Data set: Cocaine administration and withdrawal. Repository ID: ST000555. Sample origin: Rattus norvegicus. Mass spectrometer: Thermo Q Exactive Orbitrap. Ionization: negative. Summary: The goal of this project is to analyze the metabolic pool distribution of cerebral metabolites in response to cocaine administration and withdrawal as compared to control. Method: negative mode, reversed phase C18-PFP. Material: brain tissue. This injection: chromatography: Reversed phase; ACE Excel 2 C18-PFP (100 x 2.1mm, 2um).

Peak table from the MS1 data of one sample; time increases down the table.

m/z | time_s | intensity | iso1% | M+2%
949.0 | 39 | 1.8e4 | - | -
572.1 | 39 | 1.8e4 | - | -
647.7 | 39 | 1.8e4 | - | -
840.7 | 39 | 1.7e4 | - | -
467.1 | 39 | 1.7e4 | - | -
721.1 | 39 | 1.6e4 | - | -
445.9 | 39 | 1.6e4 | - | -
548.8 | 39 | 1.6e4 | - | -
687.9 | 39 | 1.6e4 | - | -
529.8 | 39 | 1.6e4 | - | -
467.8 | 39 | 1.5e4 | - | -
620.1 | 39 | 1.5e4 | - | -
641.8 | 39 | 1.5e4 | - | -
863.9 | 39 | 1.5e4 | - | -
779.8 | 39 | 1.4e4 | - | -
635.1 | 39 | 1.4e4 | - | -
610.8 | 39 | 1.4e4 | - | -
609.0 | 39 | 1.4e4 | - | -
661.6 | 39 | 1.3e4 | - | -
200.2 | 39 | 1.2e4 | - | -
400.0 | 39 | 3.4e4 | - | -
416.0 | 39 | 3.4e4 | - | -
200.7 | 39 | 3.4e4 | - | -
930.5 | 39 | 2.9e4 | - | -
877.1 | 39 | 2.9e4 | 65 | -
422.0 | 39 | 2.7e4 | - | -
439.0 | 39 | 2.6e4 | - | -
924.0 | 39 | 2.5e4 | 74 | -
567.0 | 39 | 2.5e4 | - | -
650.9 | 39 | 2.5e4 | - | -
731.7 | 39 | 2.5e4 | 54 | -
976.8 | 39 | 2.4e4 | - | -
217.1 | 39 | 2.4e4 | - | -
835.8 | 39 | 2.3e4 | - | -
313.2 | 39 | 2.3e4 | - | -
960.7 | 39 | 2.3e4 | - | -
419.9 | 39 | 2.1e4 | - | -
256.1 | 39 | 2.1e4 | - | -
636.0 | 39 | 2.1e4 | - | -
513.9 | 39 | 2.1e4 | - | -
461.7 | 39 | 2.1e4 | - | -
478.8 | 39 | 2.1e4 | - | -
848.0 | 39 | 2.1e4 | - | -
680.9 | 39 | 2.0e4 | - | -
969.1 | 39 | 2.0e4 | 73 | -
764.1 | 39 | 2.0e4 | - | -
754.1 | 39 | 1.9e4 | - | -
889.6 | 39 | 1.9e4 | - | -
595.0 | 39 | 1.9e4 | - | -
908.8 | 39 | 1.9e4 | - | -
953.7 | 39 | 1.9e4 | - | -
664.9 | 39 | 1.9e4 | - | -
624.9 | 39 | 1.9e4 | - | -
823.9 | 39 | 1.9e4 | - | -
456.9 | 39 | 1.9e4 | - | -
637.0 | 39 | 1.9e4 | - | -
425.9 | 39 | 1.8e4 | - | -
945.5 | 39 | 1.8e4 | 58 | -
202.1 | 39 | 1.8e4 | - | -
571.0 | 39 | 1.8e4 | - | -
585.8 | 39 | 1.7e4 | - | -
851.9 | 39 | 1.7e4 | - | -
866.8 | 39 | 1.7e4 | - | -
556.8 | 39 | 1.7e4 | - | -
860.0 | 39 | 1.6e4 | - | -
517.0 | 39 | 1.6e4 | - | -
172.1 | 39 | 1.6e4 | - | -
913.3 | 39 | 1.6e4 | - | -
800.1 | 39 | 1.6e4 | - | -
697.9 | 39 | 1.6e4 | - | -
640.0 | 39 | 1.5e4 | - | -
526.9 | 39 | 1.5e4 | - | -
163.0 | 39 | 1.4e4 | - | -
576.9 | 39 | 1.4e4 | - | -
528.2 | 39 | 1.3e4 | - | -
792.1 | 39 | 1.3e4 | - | -
276.1 | 40 | 3.4e4 | - | -
218.9 | 40 | 3.4e4 | - | -
767.7 | 40 | 3.0e4 | - | -
327.1 | 40 | 2.9e4 | - | -
871.7 | 40 | 2.9e4 | 56 | -
961.5 | 40 | 2.7e4 | - | -
393.1 | 40 | 2.7e4 | - | -
413.8 | 40 | 2.7e4 | - | -
736.2 | 40 | 2.6e4 | - | -
452.0 | 40 | 2.4e4 | - | -
678.8 | 40 | 2.3e4 | - | -
964.9 | 40 | 2.3e4 | 76 | -
409.1 | 40 | 2.1e4 | - | -
423.0 | 40 | 2.1e4 | - | -
971.0 | 40 | 2.0e4 | - | -
875.0 | 40 | 2.0e4 | - | -
829.6 | 40 | 1.9e4 | - | -
864.8 | 40 | 1.9e4 | - | -
839.9 | 40 | 1.8e4 | - | -
786.9 | 40 | 1.7e4 | - | -
583.8 | 40 | 1.7e4 | - | -
794.0 | 40 | 1.7e4 | - | -
881.1 | 40 | 1.7e4 | - | -
933.6 | 40 | 1.6e4 | 91 | -
